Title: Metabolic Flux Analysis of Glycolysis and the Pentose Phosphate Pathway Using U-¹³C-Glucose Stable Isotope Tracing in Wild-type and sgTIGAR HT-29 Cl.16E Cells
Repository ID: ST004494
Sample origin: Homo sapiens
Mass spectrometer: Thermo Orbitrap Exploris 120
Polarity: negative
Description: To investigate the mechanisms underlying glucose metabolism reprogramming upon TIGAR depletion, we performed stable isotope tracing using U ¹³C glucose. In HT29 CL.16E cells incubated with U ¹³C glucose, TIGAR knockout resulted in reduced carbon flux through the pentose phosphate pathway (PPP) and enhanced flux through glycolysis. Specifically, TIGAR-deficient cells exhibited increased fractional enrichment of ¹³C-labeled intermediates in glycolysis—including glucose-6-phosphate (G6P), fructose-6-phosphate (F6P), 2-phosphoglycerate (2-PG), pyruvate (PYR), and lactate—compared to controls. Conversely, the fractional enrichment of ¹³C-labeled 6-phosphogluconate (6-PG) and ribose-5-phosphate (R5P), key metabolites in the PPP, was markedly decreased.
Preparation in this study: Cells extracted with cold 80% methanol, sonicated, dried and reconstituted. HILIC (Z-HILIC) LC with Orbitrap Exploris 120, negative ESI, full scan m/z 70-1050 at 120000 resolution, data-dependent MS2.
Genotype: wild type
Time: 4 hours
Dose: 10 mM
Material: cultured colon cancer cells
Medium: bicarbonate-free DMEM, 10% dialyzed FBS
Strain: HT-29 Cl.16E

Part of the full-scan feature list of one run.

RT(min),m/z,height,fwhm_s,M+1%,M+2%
4.74,520.1883,5.6e5,3,29,12
4.74,268.0415,1.9e5,5,-,-
4.75,186.0384,1.2e6,3,18,7
4.75,432.0476,3.2e5,4,23,-
4.75,350.0445,2.6e5,5,30,-
4.75,514.0506,1.9e5,5,-,-
4.75,194.9059,2.7e5,3,-,-
4.75,134.0472,2.5e5,1,-,-
4.75,451.1224,2.2e5,4,-,-
4.75,87.0087,2.2e5,3,-,-
4.76,415.1458,7.3e5,3,-,-
4.76,475.1669,2.3e5,3,22,-
4.76,90.0188,3.7e5,2,-,-
4.77,478.1414,1.1e6,3,17,4
4.77,143.9915,3.1e5,2,-,-
4.77,162.0682,2.2e5,1,-,-
4.77,88.0404,2.9e5,23,-,-
4.78,168.9894,4.5e5,13,-,-
4.78,404.1046,4.7e5,6,18,-
4.78,416.1446,3.3e5,9,-,-
4.79,90.0188,8.5e5,1,-,-
4.79,317.1289,7.7e5,2,26,-
4.79,308.0988,1.7e6,3,15,3
4.79,319.1356,1.5e6,2,-,-
4.79,311.1088,1.3e6,2,13,-
4.79,286.1239,7.5e5,2,-,-
4.79,162.0683,5.5e5,2,-,-
4.79,284.0988,4.1e5,3,21,-
4.79,71.0138,3.0e5,2,-,-
4.79,185.0762,2.6e5,3,-,-
4.79,113.0245,1.9e5,3,-,-
4.80,177.0405,8.8e5,1,8,15
4.80,106.0420,7.9e5,1,-,-
4.80,367.1053,7.6e5,3,11,-
4.80,113.0357,6.3e5,3,-,-
4.80,656.9967,4.1e5,13,-,-
4.80,75.0088,2.4e5,3,-,-
4.80,93.0458,2.3e5,3,-,-
4.80,147.0299,2.1e5,3,-,-
4.80,165.0405,1.4e6,2,8,-
4.80,117.0194,1.1e6,2,-,-
4.80,359.1195,1.1e6,3,16,-
4.80,125.0244,8.1e5,2,-,-
4.80,410.9874,4.9e5,19,-,-
4.80,97.0295,3.7e5,2,-,-
4.80,73.0295,2.7e5,4,-,-
4.80,83.0138,2.5e5,2,-,-
4.80,366.1089,2.4e5,2,-,-
4.80,222.0619,2.3e5,2,-,-
4.80,103.0037,1.9e5,3,-,-
4.80,195.0510,1.3e6,1,10,-
4.80,118.0510,1.3e6,3,-,-
4.80,202.0788,1.1e6,3,20,-
4.80,159.0299,9.1e5,2,6,-
4.80,170.0572,8.6e5,3,-,-
4.80,387.0262,8.0e5,19,18,-
4.80,85.0295,7.2e5,2,-,-
4.80,99.0087,6.6e5,2,10,-
4.80,203.0867,5.7e5,2,-,-
4.80,106.0417,5.3e5,1,-,-
4.80,101.0244,5.0e5,3,-,-
4.80,551.0324,4.6e5,13,17,-
4.80,290.0882,3.1e5,3,21,-
4.80,129.0194,2.4e5,3,-,-
4.80,672.9706,2.3e5,13,-,-
4.80,92.0345,2.2e5,11,-,-
4.80,193.0353,2.2e5,3,-,-
4.80,72.9931,2.1e5,4,-,-
4.81,107.0454,1.7e6,2,-,-
4.81,305.0231,1.2e6,15,11,-
4.81,345.0155,3.2e5,14,-,-
4.81,633.0354,3.0e5,14,22,-
4.81,738.9998,2.9e5,8,-,-
4.81,492.9905,2.9e5,14,19,-
4.81,71.0138,2.9e5,2,-,-
4.81,509.0217,2.2e5,14,-,-
4.81,590.9675,2.1e5,19,-,-
4.81,242.0517,1.9e5,3,-,-
4.81,124.0074,1.9e5,3,-,-
4.81,469.0292,5.1e5,14,-,-
4.81,574.9936,4.4e5,14,16,-
4.81,821.0030,1.8e5,4,-,-
4.82,116.9725,3.1e5,4,-,-
4.82,427.0186,2.3e5,18,-,-
4.82,328.9843,2.2e5,19,-,-
4.82,261.0286,2.5e5,3,-,-
4.83,278.9814,4.7e5,2,-,-
4.83,134.0472,2.4e5,4,-,-
4.84,134.8946,2.1e5,1,-,-
4.85,194.9058,1.2e6,1,-,-
4.85,116.9286,1.4e6,3,-,-
4.85,134.8947,4.2e5,2,-,-
4.85,117.9287,1.8e5,17,-,-
4.86,194.9058,1.2e6,6,-,-
4.86,91.0505,3.3e5,7,-,-
4.87,104.0353,4.6e5,4,-,-
4.87,116.9725,3.6e5,2,-,-
4.87,116.0717,2.5e5,32,-,-
4.87,74.0248,3.7e5,1,-,-
4.89,116.9286,1.2e6,5,-,-
4.89,116.9725,3.3e5,1,-,-
4.90,417.5713,3.2e5,3,29,-
4.91,168.9894,3.5e5,4,-,-
4.92,143.9915,7.4e5,7,-,-
4.94,143.9915,7.3e5,2,-,-
4.95,116.9725,3.6e5,5,-,-
4.96,91.0505,2.9e5,5,-,-
4.98,168.0246,5.3e5,1,-,-
5.00,168.0246,1.4e6,2,3,5
5.00,286.0602,9.1e5,2,8,5
5.00,374.0834,5.5e5,3,5,5
5.00,314.0624,4.2e5,3,-,-
5.00,166.0179,4.0e5,2,11,-
5.00,89.0244,3.4e5,3,-,-
5.00,456.0865,2.3e5,3,-,-
5.00,291.0770,1.9e5,2,-,-
5.00,377.0579,1.9e5,2,-,-
5.01,179.0561,3.7e5,1,-,-
5.03,378.0976,1.8e5,3,19,28
5.03,203.0231,2.2e5,18,-,-
5.04,195.9058,2.0e5,16,-,-
5.04,168.9894,3.7e5,10,-,-
5.05,143.9915,7.2e5,5,3,-
5.05,134.8947,5.5e5,13,-,-
5.05,179.0561,3.5e5,2,-,-
5.05,116.9725,3.2e5,6,-,-
5.06,91.0504,2.7e5,4,-,-
5.07,194.9059,1.2e6,9,-,-
5.07,265.0331,3.1e5,4,-,-
5.07,112.0517,4.4e5,12,-,-
5.07,543.9654,2.5e5,27,-,-
5.08,78.9591,3.4e5,7,-,-
5.08,179.0561,3.1e5,3,-,-
5.09,140.0118,5.2e5,1,-,-
5.10,542.0608,3.5e5,4,15,-
5.10,103.0037,2.3e5,4,-,-
5.10,89.0244,4.3e5,4,-,-
5.10,134.0473,2.4e5,17,-,-
5.11,114.0561,4.6e5,3,-,-
5.11,185.0568,4.3e5,2,12,-
5.11,74.0248,2.5e5,6,-,-
5.11,158.0459,2.0e5,2,-,-
5.11,187.0634,2.0e5,2,-,-
5.11,201.0711,6.6e5,2,-,-
5.11,112.0517,4.9e5,8,-,-
5.11,236.0306,3.5e5,3,-,-
5.11,852.1305,3.0e5,3,-,-
5.11,130.0874,2.9e5,8,-,-
5.11,536.0640,2.4e5,3,-,-
5.12,152.9958,1.7e6,2,-,-
5.12,78.9589,1.2e6,3,-,-
5.12,313.9739,1.1e6,2,11,-
5.12,925.1622,7.9e5,2,26,10
5.12,429.1045,4.8e5,2,13,-
5.12,467.0603,4.3e5,2,13,-
5.12,313.1349,3.2e5,2,-,-
5.12,704.0981,3.0e5,2,-,-
5.12,881.1983,2.5e5,2,36,-
5.12,528.1905,2.3e5,2,-,-
5.12,549.0638,2.3e5,2,-,-
5.12,941.1354,2.2e5,2,20,-
5.12,786.1017,2.0e5,2,-,-
5.12,189.0791,1.9e5,2,-,-
5.12,688.1242,1.7e6,2,19,8
5.12,533.0894,1.1e6,3,13,5
5.12,615.0924,6.6e5,3,22,7
5.12,666.1427,6.1e5,2,20,-
5.12,903.1813,5.1e5,2,28,-
5.12,195.0510,4.4e5,5,-,-
5.12,89.0244,4.2e5,3,-,-
5.12,435.1732,3.8e5,2,18,-
5.12,473.0683,3.2e5,3,15,-
5.12,382.1215,2.6e5,2,-,-
5.12,167.9972,2.2e5,2,-,-
5.12,770.1274,5.5e5,2,26,-
5.12,556.1648,2.9e5,3,33,-
5.12,555.0715,2.0e5,3,-,-
5.13,152.9959,1.6e6,1,4,-
5.13,568.2050,1.0e6,3,6,-
5.13,202.0788,8.9e5,2,15,-
5.13,203.0867,5.0e5,2,-,-
5.13,697.0958,3.6e5,3,21,-
5.13,463.9864,3.1e5,19,-,-
5.13,74.0247,2.2e5,2,-,-
5.13,324.0937,2.0e5,2,-,-
5.13,443.1406,2.0e5,3,29,-
5.13,318.0336,1.9e5,4,-,-
5.13,779.0990,1.9e5,4,-,-
5.13,201.0255,1.7e6,34,-,-
5.13,521.9834,8.3e5,26,-,-
5.13,378.0546,5.1e5,4,-,-
5.13,272.0072,2.8e5,4,-,-
5.13,688.2070,2.5e5,2,29,-
5.13,580.1650,2.2e5,2,25,-
5.14,607.1840,9.9e5,2,25,-
5.14,460.0578,4.6e5,4,-,-
5.14,400.0366,2.9e5,4,-,-
5.14,442.0171,2.4e5,28,-,-
5.14,416.1449,5.7e5,2,-,-
5.14,168.9894,4.1e5,8,-,-
5.14,624.0642,1.9e5,5,15,-
5.15,527.0002,3.1e5,22,-,-
5.15,74.0248,2.0e5,4,-,-
5.15,272.8832,1.9e5,6,-,-
5.16,116.9286,1.1e6,4,-,-
5.18,143.9915,6.9e5,3,-,-
5.18,551.0324,2.0e5,5,-,-
5.18,194.9058,1.4e6,3,-,-
5.18,387.0262,4.7e5,5,-,-
5.18,223.0200,4.0e5,6,-,-
5.18,656.9968,1.9e5,4,-,-
5.19,116.9725,3.4e5,4,-,-
5.19,195.9058,2.3e5,10,-,-
5.19,574.9936,2.0e5,4,-,-
5.20,305.0231,6.1e5,5,-,-
5.20,410.9873,2.9e5,5,16,-
5.20,143.9915,7.2e5,2,-,-
5.20,469.0292,2.6e5,5,15,-
5.20,345.0155,1.8e5,5,-,-
5.21,447.0344,2.3e5,6,-,-
5.21,142.0203,2.0e5,9,-,-
5.22,194.9058,1.3e6,4,-,-
5.23,216.9812,2.5e5,3,-,-
5.23,596.0498,2.1e5,5,-,-
5.23,514.0465,3.7e5,5,-,-
5.24,346.0557,1.4e6,3,17,-
5.24,351.0725,8.3e5,3,25,7
5.24,74.0248,2.1e5,4,-,-
5.24,448.0173,2.0e5,4,-,-
5.24,679.1064,6.3e5,3,33,-
5.24,133.0143,5.0e5,3,-,-
5.24,112.0517,4.6e5,2,-,-
5.24,130.0874,3.3e5,22,-,-
5.24,179.0561,2.9e5,10,-,-
5.24,102.0561,2.4e5,2,-,-
5.24,366.0143,2.2e5,4,-,-
5.24,136.8917,1.9e5,31,-,-
5.25,311.0933,1.3e6,2,20,9
5.25,432.0435,7.3e5,4,13,5
5.25,161.0455,5.8e5,1,-,-
5.25,637.1498,5.7e5,2,40,-
5.25,128.0353,4.9e5,3,10,19
5.25,143.0462,4.3e5,2,-,-
5.25,344.0323,4.2e5,3,-,-
5.25,701.0878,2.8e5,3,31,-
5.25,276.1023,2.5e5,2,27,-
5.25,325.9909,2.5e5,1,-,-
5.25,410.0616,1.9e5,3,-,-
5.25,288.0660,1.4e6,2,14,28
5.25,350.0404,1.2e6,4,14,28
5.25,635.1424,1.1e6,2,27,-
5.25,254.0783,8.6e5,2,14,22
5.25,657.1246,7.9e5,3,26,-
5.25,202.0788,7.2e5,3,18,-
5.25,310.0793,6.1e5,2,25,25
5.25,307.0745,5.2e5,2,-,-
5.25,168.9894,4.1e5,4,-,-
5.25,406.0018,4.0e5,2,-,-
5.25,160.0074,3.9e5,2,-,-
5.25,659.1323,3.9e5,3,33,47
5.25,681.1141,3.8e5,2,36,46
5.25,203.0866,3.5e5,3,-,-
5.25,177.0339,2.9e5,2,-,-
5.25,639.1566,2.9e5,2,39,27
5.25,376.1014,2.1e5,2,-,-
5.26,382.1215,9.1e5,2,9,-
5.26,267.0722,3.9e5,4,18,-
5.26,332.0720,3.0e5,3,37,-
5.26,203.0231,2.7e5,14,-,-
5.26,695.0808,1.8e5,2,18,-
5.26,78.9590,1.1e6,3,-,-
5.26,271.4728,2.9e5,23,-,-
5.26,110.9853,2.3e5,3,-,-
5.27,161.0456,1.2e6,2,6,9
5.27,669.1344,5.9e5,2,20,7
5.27,99.0452,3.1e5,2,-,-
5.27,434.0501,1.9e5,4,-,-
5.27,664.1176,8.9e5,3,29,-
5.28,239.0398,4.1e5,4,8,-
5.28,686.0997,2.0e5,2,28,-
5.28,201.0255,1.6e6,2,-,-
5.30,143.9915,4.4e5,2,-,-
5.30,116.9725,2.4e5,4,-,-
5.31,154.0622,9.2e5,6,-,-
5.31,321.1304,4.0e5,4,15,-
5.31,640.1942,2.5e5,2,22,-
5.31,806.0796,2.0e5,2,34,-
5.32,148.0525,4.2e5,1,-,-
5.32,724.0765,2.6e5,2,42,-
5.32,562.0358,9.1e5,2,16,-
5.32,744.1056,5.7e5,2,30,8
5.32,689.1006,5.3e5,2,20,8
5.32,112.0517,5.0e5,18,-,-
5.32,644.0392,5.0e5,2,17,-
5.32,649.0558,2.5e5,2,22,-
5.32,694.1172,1.9e5,2,-,-
5.33,133.0143,1.1e6,1,-,-
5.33,684.0839,8.8e5,2,29,9
5.33,567.0526,5.1e5,2,18,-
5.33,147.0492,4.9e5,1,-,-
5.33,73.5673,3.8e5,2,-,-
5.33,749.1221,3.5e5,2,23,-
5.33,672.1354,1.6e6,2,34,11
5.33,130.0420,1.4e6,1,-,-
5.33,320.0833,1.1e6,2,19,21
5.33,193.0264,8.3e5,1,-,-
5.33,231.0235,7.4e5,1,-,-
5.33,201.0711,6.6e5,2,-,-
5.33,134.8947,5.6e5,5,-,-
5.33,135.0210,4.0e5,6,-,-
5.33,549.0842,3.7e5,2,-,-
5.33,233.0302,3.5e5,1,-,-
5.33,129.0384,2.5e5,1,-,-
5.33,74.1247,2.3e5,2,-,-
5.34,132.0487,9.6e5,1,-,-
5.34,104.0627,6.9e5,1,-,-
5.34,185.9773,6.9e5,1,-,-
5.34,134.0472,5.7e5,5,13,-
5.34,544.0673,4.6e5,2,-,-
5.34,168.9894,4.6e5,9,-,-
5.34,170.0344,4.5e5,1,-,-
5.34,195.0330,4.4e5,1,-,-
5.34,666.1153,2.9e5,2,-,-
5.34,250.0309,2.5e5,2,-,-
5.34,858.1354,4.5e5,2,-,-
5.34,88.0403,4.0e5,3,-,-
5.34,841.1704,2.6e5,2,61,64
5.34,165.0405,2.0e5,6,-,-
5.35,831.1373,1.1e6,2,32,58
5.35,231.0986,7.6e5,2,17,-
5.35,836.1537,7.4e5,2,33,58
5.35,809.1554,6.7e5,1,-,-
5.35,314.1189,6.0e5,2,-,-
5.35,421.1577,4.8e5,2,-,-
5.35,247.9779,4.5e5,3,27,-
5.35,308.0987,3.8e5,2,-,-
5.35,316.1256,2.7e5,2,-,-
5.35,245.9711,1.0e6,2,-,-
5.35,853.1186,6.5e5,2,36,51
5.35,814.1719,4.6e5,2,31,55
5.35,87.0087,3.6e5,5,-,-
5.35,835.1503,3.2e5,2,-,-
5.35,811.1614,3.1e5,2,51,44
5.35,362.0548,2.5e5,2,-,-
5.36,200.9863,1.4e6,2,-,-
5.36,170.0345,1.1e6,2,-,-
5.36,359.0448,8.9e5,2,-,-
5.36,186.9808,5.3e5,2,-,-
5.36,184.9710,3.1e5,3,-,-
5.36,333.0618,3.0e5,1,-,-
5.36,382.1214,2.9e5,3,-,-
5.36,153.0669,2.3e5,2,-,-
5.36,379.0322,2.2e5,1,-,-
5.36,316.0609,2.0e5,2,-,-
5.36,86.0328,2.0e5,1,-,-
5.36,98.0247,1.9e5,4,-,-
5.36,859.1385,1.9e5,2,-,-
5.36,860.1419,1.9e5,2,-,-
5.36,337.0629,1.8e6,2,19,9
5.36,318.0910,1.6e6,2,-,-
5.36,320.0978,1.6e6,2,-,-
5.36,136.0434,1.3e6,1,-,-
5.36,185.9774,1.1e6,2,11,12
5.36,341.0762,1.0e6,2,-,-
5.36,321.1012,9.8e5,2,-,-
5.36,322.1045,6.2e5,2,-,-
5.36,195.0510,5.8e5,5,-,-
5.36,363.0583,5.6e5,2,-,-
5.36,147.0430,5.1e5,2,-,-
5.36,379.1358,5.0e5,2,-,-
5.36,342.0795,4.6e5,2,-,-
5.36,172.0412,3.7e5,3,-,-
5.36,167.9669,3.4e5,2,-,-
5.36,532.0933,3.3e5,1,-,-
5.36,355.0435,3.2e5,2,-,-
5.36,375.0189,3.1e5,1,-,-
5.36,451.0962,3.1e5,2,-,-
5.36,530.0867,3.1e5,2,47,-
5.36,528.0799,2.9e5,1,-,-
5.36,188.0021,2.8e5,1,-,-
5.36,74.0248,2.4e5,4,-,-
5.36,194.9968,2.2e5,3,-,-
5.36,168.9703,2.2e5,2,-,-
5.36,863.1523,2.1e5,2,-,-
5.36,254.0782,2.0e5,3,-,-
5.36,357.0501,1.9e5,2,-,-
5.36,339.0695,1.6e6,2,-,-
5.36,203.0866,1.3e6,4,-,-
5.36,201.0711,1.1e6,4,13,18
5.36,361.0515,6.9e5,2,-,-
5.36,340.0729,6.2e5,2,-,-
5.36,195.0331,5.8e5,2,-,-
5.36,165.9602,5.7e5,3,-,-
5.36,227.9606,4.8e5,2,-,-
5.36,343.0830,3.8e5,2,-,-
5.36,85.0295,3.6e5,4,-,-
5.36,265.1479,3.5e5,3,-,-
5.36,187.9842,3.4e5,2,-,-
5.36,364.0617,3.4e5,2,-,-
5.36,152.0635,3.3e5,1,-,-
